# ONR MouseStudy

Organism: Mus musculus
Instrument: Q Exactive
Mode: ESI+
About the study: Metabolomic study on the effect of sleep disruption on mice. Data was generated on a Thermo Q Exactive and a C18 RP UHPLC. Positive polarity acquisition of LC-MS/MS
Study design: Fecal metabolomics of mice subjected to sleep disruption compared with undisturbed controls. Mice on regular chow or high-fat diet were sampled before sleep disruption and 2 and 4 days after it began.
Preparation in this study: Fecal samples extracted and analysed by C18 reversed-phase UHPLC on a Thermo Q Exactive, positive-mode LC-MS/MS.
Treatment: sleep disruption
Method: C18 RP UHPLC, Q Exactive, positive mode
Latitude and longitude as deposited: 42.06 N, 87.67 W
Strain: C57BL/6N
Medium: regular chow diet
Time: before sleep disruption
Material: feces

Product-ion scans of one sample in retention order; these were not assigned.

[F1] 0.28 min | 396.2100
ProductMz: 122.0713 132.1019 144.0478 265.1115 84.0809 100.0757 276.0901 130.0863 123.0749 85.0285
int: 1000 575 263 193 80 73 49 48 47 34

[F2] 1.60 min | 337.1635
ProductMz: 234.1238 235.1270 86.0350 84.0810 60.0561 70.0655 86.0965 252.1337 123.0791 72.0810
int: 1000 164 122 49 39 37 35 32 31 22

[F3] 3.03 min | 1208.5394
ProductMz: 462.2672 337.2523 480.2779 126.0219 463.2708 319.2419 498.2888 209.1325 227.1433 208.0638
int: 1000 468 271 260 237 212 201 116 115 115

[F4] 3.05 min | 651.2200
ProductMz: 536.2353 537.2388 86.0966 518.2245 206.1178 500.2144 70.0655 116.0707 264.1228 440.2553
int: 1000 343 102 68 62 45 33 30 29 28

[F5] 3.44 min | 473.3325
ProductMz: 84.0808 473.3296 95.0855 81.0701 159.1171 147.1168 119.0854 107.0854 85.0284 121.1010
int: 1000 896 848 828 825 797 791 776 716 707

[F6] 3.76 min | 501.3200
ProductMz: 104.1070 95.0856 145.1013 119.0856 107.0856 81.0701 121.1014 140.0682 187.1484 175.1485
int: 1000 909 888 869 848 839 825 805 798 782

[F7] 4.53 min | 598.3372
ProductMz: 162.0550 208.0605 190.0499 180.1018 146.0600 163.0585 209.0640 191.0533 181.1056 355.2626
int: 1000 861 481 203 144 88 80 46 38 36

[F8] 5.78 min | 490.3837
ProductMz: 490.3892 133.0860 121.1014 91.9281 95.0858 377.1866 69.0702 137.9183 178.0911 98.8821
int: 1000 80 80 75 70 69 67 64 62 58

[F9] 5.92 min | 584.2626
ProductMz: 299.1384 286.1307 300.1418 227.1178 584.2626 282.2763 287.1341 283.2818 271.1073 271.1437
int: 1000 252 116 55 44 43 41 39 33 32

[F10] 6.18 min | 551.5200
ProductMz: 282.2782 296.2572 295.2752 283.2821 551.5138 299.3050 281.2954 297.2618 313.2831
int: 1000 787 385 230 218 216 208 108 94

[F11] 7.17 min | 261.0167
ProductMz: 194.0110 176.0007 238.0011 152.9847 170.9951 217.0271 219.1246 195.0134 124.0867 220.0848
int: 1000 433 326 222 183 62 58 47 46 43

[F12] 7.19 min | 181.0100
ProductMz: 116.9720 139.9880 140.9961 98.9613 164.0821 140.0819 125.9722 141.0660 117.9808 148.9620
int: 1000 882 155 100 73 55 52 45 44 42
